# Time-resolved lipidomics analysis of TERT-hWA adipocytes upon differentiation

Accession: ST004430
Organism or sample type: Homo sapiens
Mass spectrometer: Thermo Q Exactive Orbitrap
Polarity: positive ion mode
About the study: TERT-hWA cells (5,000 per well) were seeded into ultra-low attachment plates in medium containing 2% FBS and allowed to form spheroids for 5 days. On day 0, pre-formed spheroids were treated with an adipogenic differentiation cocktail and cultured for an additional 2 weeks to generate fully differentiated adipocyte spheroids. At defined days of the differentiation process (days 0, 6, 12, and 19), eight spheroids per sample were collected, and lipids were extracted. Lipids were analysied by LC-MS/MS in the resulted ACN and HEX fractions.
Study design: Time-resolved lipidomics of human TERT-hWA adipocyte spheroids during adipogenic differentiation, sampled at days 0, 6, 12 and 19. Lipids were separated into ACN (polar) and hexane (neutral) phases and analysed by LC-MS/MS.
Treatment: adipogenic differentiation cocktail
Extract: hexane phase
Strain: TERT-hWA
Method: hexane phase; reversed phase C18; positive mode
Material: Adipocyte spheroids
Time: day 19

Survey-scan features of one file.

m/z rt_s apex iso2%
254.1601 49 8.4e5 -
386.2389 49 8.1e5 52
282.1914 49 7.6e5 -
446.2965 49 6.6e5 -
342.2486 49 6.3e5 -
283.1519 49 5.9e5 -
326.2175 49 5.2e5 -
430.2654 49 4.3e5 -
253.1648 49 4.3e5 -
282.1550 49 4.2e5 -
275.1467 49 3.9e5 -
400.2546 49 3.6e5 -
251.1856 51 2.4e6 13
272.1107 51 2.0e6 -
286.1264 51 1.9e6 -
308.2434 51 7.5e5 -
356.2476 51 6.4e5 -
292.2121 51 6.3e5 -
285.1675 51 5.8e5 -
444.2450 51 5.6e5 -
312.2383 51 5.1e5 -
290.2329 51 5.0e5 -
400.2183 51 4.8e5 -
255.1570 51 3.5e5 -
264.1807 51 3.4e5 -
309.2273 51 3.4e5 -
273.1675 51 3.1e5 -
252.2172 54 3.4e6 -
268.2121 54 1.3e6 -
296.2435 54 7.9e5 -
322.1863 54 7.4e5 -
323.2178 54 6.2e5 -
277.1285 54 3.5e5 -
353.2285 57 9.8e5 -
262.1288 60 8.8e5 -
257.1287 60 6.8e5 -
279.0936 60 5.3e5 -
374.0633 60 4.0e5 -
372.0663 60 3.9e5 -
327.0083 62 5.5e5 -
329.0053 62 5.5e5 -
354.2853 81 3.8e5 -
348.2384 84 5.9e6 2
320.2071 84 5.3e6 2
325.1625 84 3.9e5 -
294.2067 89 7.3e6 -
322.2378 89 6.7e6 -
277.1802 89 4.9e5 -
384.2749 92 3.1e5 -
267.1958 94 2.8e6 -
312.2536 94 1.3e6 -
382.2592 94 3.0e5 -
358.2015 100 2.7e6 3
313.1437 100 1.2e6 -
267.1722 108 4.9e5 -
279.1593 110 3.2e6 -
324.2171 110 3.2e6 3
301.1413 110 7.4e5 -
441.3302 110 3.1e5 -
399.2509 113 6.1e5 -
406.2804 113 3.6e5 -
419.3169 113 3.1e5 -
776.5734 116 4.2e5 11
732.5472 119 6.6e5 10
688.5209 121 9.9e5 9
644.4947 124 1.3e6 9
600.4685 126 1.8e6 7
344.2350 129 1.6e6 -
299.1772 129 7.5e5 -
316.2038 129 5.0e5 -
556.4424 132 2.3e6 6
634.4529 132 3.2e5 11
512.4162 135 2.8e6 5
590.4267 135 5.7e5 8
468.3899 137 2.9e6 5
448.2910 137 6.3e5 -
546.4006 140 1.2e6 7
424.3636 143 3.5e6 3
502.3743 143 2.6e6 6
452.3950 143 3.5e5 -
458.3481 145 2.8e6 4
486.3794 145 4.7e5 -
380.3373 148 2.5e6 3
408.3688 148 6.2e5 -
363.3107 148 3.2e5 -
414.3218 151 2.8e6 3
336.3109 151 1.4e6 3
442.3532 151 8.2e5 4
364.3423 151 7.7e5 -
370.2954 154 1.5e6 3
398.3268 154 9.6e5 3
320.3161 156 4.7e5 -
343.2034 159 2.0e6 -
388.2613 159 1.7e6 -
556.4427 170 3.3e5 6
512.4165 175 5.0e5 -
468.3902 181 6.2e5 -
364.3059 181 3.2e5 -
414.3220 183 3.5e5 -
424.3637 186 7.5e5 -
380.3374 191 7.6e5 -
508.1893 191 4.7e5 24
336.3111 197 7.6e5 -
516.3904 197 4.0e5 -
320.3163 202 3.6e5 -
275.2585 205 3.5e5 -
292.2850 205 3.1e5 -
315.2323 207 5.3e5 -
472.3641 207 3.9e5 -
360.3112 215 7.6e5 -
315.2534 215 4.3e5 -
428.3378 218 3.8e5 -
432.3324 234 2.5e7 4
404.3012 234 2.3e7 3
409.2564 234 8.4e6 4
425.2305 234 2.8e6 6
271.1905 234 1.9e6 -
418.3167 234 4.1e5 -
367.2271 240 1.2e6 -
412.2850 250 6.7e5 -
496.4215 253 3.5e5 -
554.1768 256 8.0e5 26
582.2080 256 3.7e5 32
452.3951 261 4.3e5 -
408.3689 266 4.6e5 -
504.3244 269 3.6e5 -
364.3424 274 4.4e5 -
448.3213 312 1.1e6 -
628.1953 314 1.2e6 38
284.2949 323 1.1e6 -
436.3425 334 1.9e7 5
391.2845 334 1.8e7 -
413.2665 334 9.0e6 4
429.2406 334 2.3e6 6
803.5436 334 6.4e5 14
454.2931 334 3.9e5 -
422.3268 334 3.7e5 -
492.4052 334 3.6e5 -
545.3396 342 3.6e5 -
416.3736 344 2.6e7 4
371.3157 344 2.5e7 3
393.2976 344 1.5e7 3
388.3424 344 1.1e7 3
409.2718 344 2.1e6 -
783.5748 344 8.3e5 16
259.1906 344 6.3e5 -
402.3579 344 5.6e5 -
472.4364 344 3.3e5 -
590.3974 350 5.4e5 -
338.3419 363 3.9e5 -
504.3606 366 5.0e6 6
476.3293 366 3.0e6 5
459.3026 366 1.0e6 4
481.2846 366 8.4e5 5
702.2141 369 1.1e6 44
419.3159 379 1.7e6 4
441.2979 379 1.3e6 5
464.3740 382 2.0e6 5
457.2719 385 3.5e5 -
548.3869 390 6.0e6 6
503.3289 390 4.1e6 5
520.3556 390 2.4e6 6
525.3109 390 7.4e5 -
604.4495 390 5.6e5 -
442.3319 390 3.5e5 -
450.3371 393 4.2e5 -
312.3263 403 5.4e5 -
478.3897 409 1.9e6 5
433.3318 409 1.5e6 4
455.3137 409 1.3e6 5
471.2878 409 3.8e5 -
552.1974 419 5.6e5 31
612.1639 422 4.3e5 35
776.2327 425 7.6e5 53
647.4226 427 6.5e5 -
710.4912 427 5.3e5 -
520.4365 435 3.2e5 -
447.3473 441 2.0e7 5
492.4051 441 1.7e7 6
469.3293 441 1.3e7 5
485.3033 441 3.3e6 6
915.6689 441 1.5e6 20
534.3948 441 4.6e5 -
548.4678 460 4.2e5 -
425.3632 460 3.5e5 -
534.4522 460 3.0e5 -
461.3632 465 2.3e6 6
506.4211 468 2.2e6 7
483.3452 468 1.9e6 6
499.3190 468 5.2e5 7
850.2523 484 5.4e5 68
694.4606 484 3.1e5 -
686.1833 489 3.1e5 48
626.2165 492 7.1e5 41
553.3908 503 4.0e5 -
531.4088 503 3.2e5 -
924.2712 544 3.8e5 79
559.4342 555 5.4e5 -
554.4789 557 3.1e5 -
547.4001 560 5.4e5 26
616.4369 560 5.2e5 -
738.5230 560 4.5e5 -
569.3821 560 4.4e5 103
647.4233 560 3.3e5 -
700.2351 563 4.2e5 50
536.1663 571 2.5e6 28
998.2903 600 3.1e5 75
509.5050 611 4.2e5 7
531.4418 619 3.5e5 -
553.4237 622 3.3e5 10
513.3715 624 5.5e5 -
587.4650 630 2.9e6 9
561.4495 630 8.5e5 -
603.4389 630 7.5e5 -
610.5410 630 4.1e5 -
582.5096 632 2.5e6 7
556.4939 635 4.5e5 12
663.4540 638 9.5e7 11
680.4802 638 8.5e7 12
708.5113 638 4.9e7 12
685.4353 638 1.8e7 11
764.5738 638 1.1e7 15
750.5579 638 4.4e6 14
736.5423 638 2.5e6 14
726.4617 638 1.6e6 12
778.5905 638 8.1e5 17
722.5277 638 6.3e5 -
753.4236 638 5.6e5 -
824.5224 638 5.1e5 12
723.5098 640 3.9e6 13
701.4094 640 3.8e6 13
694.4958 640 2.0e6 14
680.4194 640 6.3e5 -
663.5128 640 5.9e5 -
680.5410 640 5.2e5 -
792.6058 640 4.5e5 19
680.5289 640 3.7e5 -
663.5011 640 3.4e5 -
819.5303 640 3.3e5 -
610.1844 643 7.4e6 40
358.2014 662 4.8e5 -
537.3955 665 3.1e5 -
624.5206 667 1.6e6 -
629.4761 667 1.2e6 10
598.5051 667 6.9e5 9
652.5520 667 5.8e5 -
603.4605 667 5.2e5 9
645.4499 667 4.4e5 12
575.4915 702 6.0e5 -
537.5360 705 1.3e7 7
559.5178 705 6.9e6 7
582.5937 705 5.7e6 9
638.6563 705 6.3e5 10
684.2033 710 7.3e6 48
632.5040 710 3.3e5 -
615.4963 713 2.3e6 8
610.5410 713 1.8e6 -
631.4703 713 6.2e5 -
722.5144 718 3.6e5 16
727.4695 718 3.0e5 -
589.4809 721 5.9e6 8
584.5256 721 3.8e6 8
605.4548 721 1.5e6 10
612.5568 721 6.2e5 -
436.3427 724 1.3e6 -
324.2171 724 7.0e5 -
724.4892 724 6.2e5 -
563.4654 724 6.2e5 -
679.4315 724 6.2e5 -
744.1705 726 3.1e5 51
624.2368 742 3.4e6 39
652.5513 748 1.7e7 -
657.5064 748 9.9e6 10
680.5822 748 5.6e6 12
673.4803 748 3.4e6 13
654.5660 756 5.1e6 10
610.5404 756 9.0e5 -
605.5851 756 6.0e5 -
626.5360 759 1.5e7 9
631.4911 759 8.9e6 9
647.4650 759 2.9e6 12
738.6244 759 4.6e5 15
743.5798 761 4.8e5 15
678.5669 764 3.1e5 -
600.5203 770 9.3e5 8
605.4758 770 5.1e5 -
548.5044 775 4.7e7 8
576.5353 775 1.2e7 8
569.4335 775 1.1e7 8
553.4594 775 3.6e6 8
475.4151 775 1.6e6 7
531.4781 775 8.1e5 -
562.5199 775 6.3e5 -
419.3521 775 3.5e5 -
758.2223 783 4.2e6 59
429.2407 789 4.0e5 -
414.2701 791 4.4e5 -
640.5521 794 3.2e5 -
643.5278 797 6.1e5 9
638.5725 797 5.2e5 -
603.5229 797 3.5e5 -
565.5674 799 7.9e6 8
587.5491 799 4.0e6 8
610.6252 799 2.7e6 8
666.6879 799 4.8e5 11
617.5121 805 2.5e6 9
612.5568 805 1.6e6 9
633.4858 805 5.6e5 -
591.4966 813 1.1e6 9
586.5414 813 4.3e5 -
698.2556 818 5.0e6 49
680.5825 829 9.2e6 -
685.5380 829 5.5e6 11
708.6137 829 2.4e6 -
701.5120 829 1.8e6 16
654.5673 837 1.8e8 11
659.5217 837 4.0e7 10
682.5974 837 3.3e7 11
675.4956 837 1.1e7 13
668.5816 837 2.1e6 11
738.6605 837 1.5e6 14
381.2995 837 1.5e6 -
727.5081 837 9.6e5 13
724.6448 837 9.4e5 15
710.6277 837 8.9e5 19
696.6130 837 8.6e5 13
383.3152 837 7.3e5 -
549.4871 837 7.1e5 -
766.6555 837 3.3e5 30
706.5989 837 3.3e5 -
628.5517 842 1.5e7 9
633.5071 842 4.6e6 10
649.4826 842 1.2e6 12
832.2410 850 2.0e6 67
772.5583 850 1.9e6 16
793.4863 850 5.6e5 -
800.5895 850 4.3e5 -
647.4598 853 1.8e7 9
777.5136 853 1.2e6 15
569.4341 866 7.8e5 9
429.2409 866 3.9e5 -
668.5836 869 1.0e6 -
673.5389 869 6.6e5 11
778.5781 872 6.3e5 -
841.6902 877 1.4e6 -
836.7348 877 1.1e6 -
857.6641 877 3.1e5 22
815.6745 885 5.6e5 13
810.7190 885 4.0e5 16
772.2748 888 2.1e6 59
839.6741 888 4.6e5 -
834.7190 888 4.3e5 -
615.5806 890 7.7e5 9
713.5696 893 2.2e6 13
593.5986 893 1.6e6 9
729.5438 893 7.1e5 17
638.6566 893 4.6e5 -
708.6139 896 3.0e6 -
736.6447 896 7.1e5 -
734.6295 898 1.7e6 -
739.5850 898 9.2e5 12
762.6605 898 3.1e5 17
755.5379 904 3.8e5 -
906.2597 909 9.3e5 -
907.2601 909 8.8e5 49
710.6291 914 1.3e7 12
766.6918 914 7.3e5 12
409.3312 914 4.3e5 -
682.6470 914 3.3e5 -
682.5988 917 6.3e7 11
687.5534 917 2.4e7 11
703.5272 917 6.5e6 15
752.6759 917 4.4e5 -
738.6598 917 4.4e5 -
724.6458 917 4.1e5 -
685.6125 925 1.9e6 -
383.3155 925 3.3e5 -
656.5835 928 1.8e7 11
661.5386 928 8.6e6 10
677.5126 928 2.4e6 13
800.5901 928 6.0e5 19
805.5451 928 3.6e5 -
696.6141 936 9.9e5 -
701.5700 936 5.6e5 11
739.5859 936 4.6e5 -
751.6249 944 4.2e5 -
869.7213 947 2.1e6 -
864.7659 947 1.8e6 -
885.6955 947 4.7e5 -
846.2938 950 5.1e5 69
843.7059 952 3.4e6 18
838.7507 952 3.0e6 17
859.6800 952 6.4e5 22
783.5923 958 5.9e5 18
817.6896 958 3.7e5 -
812.7343 958 3.3e5 -
762.6614 960 2.6e6 -
767.6168 960 1.9e6 13
836.7346 966 1.1e6 -
867.7058 966 1.0e6 -
